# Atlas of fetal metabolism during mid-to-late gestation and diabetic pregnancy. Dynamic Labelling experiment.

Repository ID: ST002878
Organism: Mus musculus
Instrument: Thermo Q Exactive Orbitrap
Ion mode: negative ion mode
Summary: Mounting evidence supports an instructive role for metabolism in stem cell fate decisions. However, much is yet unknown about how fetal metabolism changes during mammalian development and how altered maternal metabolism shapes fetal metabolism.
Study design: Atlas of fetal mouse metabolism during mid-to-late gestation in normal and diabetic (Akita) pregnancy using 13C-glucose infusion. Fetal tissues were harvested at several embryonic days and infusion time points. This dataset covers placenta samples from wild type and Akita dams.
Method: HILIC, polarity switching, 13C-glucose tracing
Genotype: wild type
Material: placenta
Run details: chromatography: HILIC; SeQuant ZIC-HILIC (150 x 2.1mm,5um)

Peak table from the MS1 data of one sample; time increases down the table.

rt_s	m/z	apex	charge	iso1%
714	225.0821	3.6e4	-	-
714	329.1588	3.5e4	-	-
714	141.0656	3.3e4	-	-
714	379.0289	3.2e4	-	-
714	203.0557	3.1e4	-	-
714	435.1224	3.0e4	-	-
714	525.1127	2.9e4	-	-
714	408.9966	2.9e4	-	-
714	308.0985	2.6e4	-	-
714	205.0762	2.6e4	-	-
714	301.0646	2.5e4	-	-
714	351.1819	2.5e4	-	-
714	327.0480	2.4e4	-	-
714	385.0154	2.0e4	-	-
714	345.0583	1.9e4	-	-
714	363.0268	1.7e4	-	-
714	303.0121	1.7e4	-	-
714	477.1064	1.7e4	-	-
714	173.0442	1.7e4	-	-
714	199.0601	1.7e4	-	-
714	504.9843	1.6e4	-	-
714	94.9822	1.6e4	-	-
714	156.0111	1.5e4	-	-
714	476.1433	1.4e4	-	-
714	236.1238	1.4e4	-	-
714	241.0852	1.4e4	-	-
714	526.9659	1.3e4	-	-
714	240.1425	1.3e4	-	-
714	146.9860	1.2e4	-	-
714	386.1810	1.2e4	-	-
714	468.9890	1.1e4	-	-
714	139.9741	1.1e4	-	-
714	215.0915	1.1e4	-	-
714	392.0307	1.1e4	-	-
714	269.1024	1.1e4	-	-
714	180.0324	1.0e4	-	-
714	128.0703	9.5e3	-	-
717	357.0258	1.0e5	-	-
717	287.0382	9.0e4	-	-
717	300.0544	6.2e4	-	-
717	374.1331	5.0e4	-	-
717	427.0071	5.0e4	-	-
717	448.9889	4.6e4	-	-
717	229.0795	3.6e4	-	-
717	337.1848	3.4e4	-	-
717	440.1046	3.2e4	-	-
717	343.0331	2.9e4	-	-
717	194.0898	2.9e4	-	-
717	475.1150	2.3e4	-	-
717	379.0416	2.3e4	-	-
717	170.0809	2.1e4	-	-
717	365.0150	2.1e4	-	-
717	389.0226	1.9e4	-	-
717	263.0675	1.9e4	-	-
717	263.0797	1.9e4	-	-
717	466.9996	1.8e4	-	-
717	230.0748	1.7e4	-	-
717	187.0600	1.7e4	-	-
717	560.9487	1.7e4	-	-
717	207.1379	1.5e4	-	-
717	479.0002	1.5e4	-	-
717	316.0282	1.3e4	-	-
717	149.0594	1.3e4	-	-
717	127.9468	1.3e4	-	-
717	412.8614	1.2e4	-	-
717	226.1076	1.2e4	-	-
717	138.9861	1.1e4	-	-
717	461.1586	1.1e4	-	-
717	119.0336	1.0e4	-	-
721	257.9239	5.0e4	-	-
721	327.0306	4.4e4	-	-
721	372.9995	3.7e4	-	-
721	488.9811	2.8e4	-	-
721	189.0756	1.6e4	-	-
721	480.0970	1.5e4	-	-
724	397.0180	3.1e4	-	-
724	462.9901	1.6e4	-	-
724	412.9920	1.6e4	-	-
724	166.0604	1.4e4	-	-
724	393.0024	1.3e4	-	-
724	355.0968	1.1e4	-	-
724	221.9347	9.4e3	-	-
727	117.9273	1.3e5	-	-
727	192.9102	8.2e4	-	-
727	196.9022	6.5e4	-	-
727	118.9255	3.1e4	-	-
727	210.0847	1.6e4	-	-
727	277.9238	1.3e4	-	-
727	82.0284	8.9e3	-	-
731	199.9529	1.7e4	-	-
731	294.8873	1.2e4	-	-
731	264.1598	1.1e4	-	-
731	209.0896	1.1e4	-	-
731	83.0124	9.6e3	-	-
731	220.8862	8.9e3	-	-
734	341.1907	1.9e5	1	13
734	156.9428	9.0e4	-	-
734	310.9013	3.7e4	-	-
734	363.1729	2.6e4	-	-
734	127.0499	2.0e4	-	-
734	293.8902	1.8e4	-	-
734	164.0340	9.3e3	-	-
737	173.9562	2.0e5	-	-
737	233.9232	7.9e4	-	-
737	234.9205	5.2e4	-	-
737	341.0420	5.1e4	-	-
737	337.0262	3.6e4	-	-
737	385.0322	2.3e4	-	-
737	136.9350	2.0e4	-	-
737	516.9875	1.4e4	-	-
737	377.0185	1.3e4	-	-
741	301.0498	2.0e5	-	-
741	293.0625	1.9e5	-	-
741	384.1911	1.6e5	1	14
741	347.2149	1.5e5	-	-
741	155.9456	1.5e5	-	-
741	174.9534	1.4e5	-	-
741	521.3259	1.2e5	-	-
741	362.1469	1.1e5	-	-
741	413.1607	9.7e4	-	-
741	174.1006	9.6e4	-	-
741	211.0592	9.1e4	-	-
741	565.2898	8.8e4	-	-
741	315.0443	6.7e4	-	-
741	279.0679	6.4e4	-	-
741	317.0236	6.2e4	-	-
741	485.0246	5.4e4	-	-
741	384.1288	4.9e4	-	-
741	251.0519	4.9e4	-	-
741	385.1708	4.7e4	-	-
741	194.0326	4.4e4	-	-
741	271.0806	4.4e4	-	-
741	162.9562	4.4e4	-	-
741	455.0134	4.4e4	-	-
741	497.1428	3.9e4	-	-
741	407.1525	3.9e4	-	-
741	343.0623	3.8e4	-	-
741	284.0710	3.7e4	-	-
741	388.8906	3.6e4	-	-
741	489.1558	3.3e4	-	-
741	407.0474	3.2e4	-	-
741	310.9135	3.1e4	-	-
741	365.1906	3.1e4	-	-
741	355.0543	3.0e4	-	-
741	476.9948	2.7e4	-	-
741	251.0933	2.6e4	-	-
741	511.1372	2.4e4	-	-
741	295.0416	2.3e4	-	-
741	377.0361	2.1e4	-	-
741	357.0160	2.1e4	-	-
741	233.0586	2.0e4	-	-
741	329.0708	1.9e4	-	-
741	132.0783	1.9e4	-	-
741	371.0391	1.8e4	-	-
741	257.0859	1.7e4	-	-
741	244.0781	1.6e4	-	-
741	145.0605	1.6e4	-	-
741	417.0289	1.5e4	-	-
741	437.0028	1.4e4	-	-
741	238.0913	1.4e4	-	-
741	218.0512	1.4e4	-	-
741	284.0233	1.2e4	-	-
741	269.2115	1.1e4	-	-
741	251.9464	1.1e4	-	-
741	432.8975	1.0e4	-	-
744	209.0081	8.0e4	-	-
744	231.0620	5.6e4	-	-
744	407.0142	3.1e4	-	-
744	369.0502	2.4e4	-	-
744	347.0683	1.9e4	-	-
744	424.1214	1.8e4	-	-
744	532.9904	1.7e4	-	-
744	201.0757	1.6e4	-	-
744	173.1141	1.5e4	-	-
744	367.0211	1.2e4	-	-
747	414.8873	1.1e4	-	-
747	122.0315	9.9e3	-	-
747	136.9415	9.5e3	-	-
751	538.1362	1.1e5	-	-
751	560.1179	5.9e4	-	-
751	516.1543	4.4e4	-	-
751	176.8941	3.5e4	-	-
751	177.9019	2.2e4	-	-
751	269.2479	1.3e4	-	-
751	270.8881	1.0e4	-	-
751	414.8744	9.5e3	-	-
754	406.9011	2.0e5	1	21
754	663.1121	2.0e5	-	-
754	358.0172	1.6e5	-	-
754	424.0348	1.5e5	-	-
754	196.0603	1.4e5	-	-
754	336.8974	1.4e5	1	21
754	172.0602	1.3e5	-	-
754	173.0079	1.3e5	-	-
754	379.9991	9.2e4	-	-
754	502.0118	8.8e4	-	-
754	462.0028	7.3e4	-	-
754	553.1303	7.2e4	-	-
754	407.9889	7.2e4	-	-
754	401.9809	6.6e4	-	-
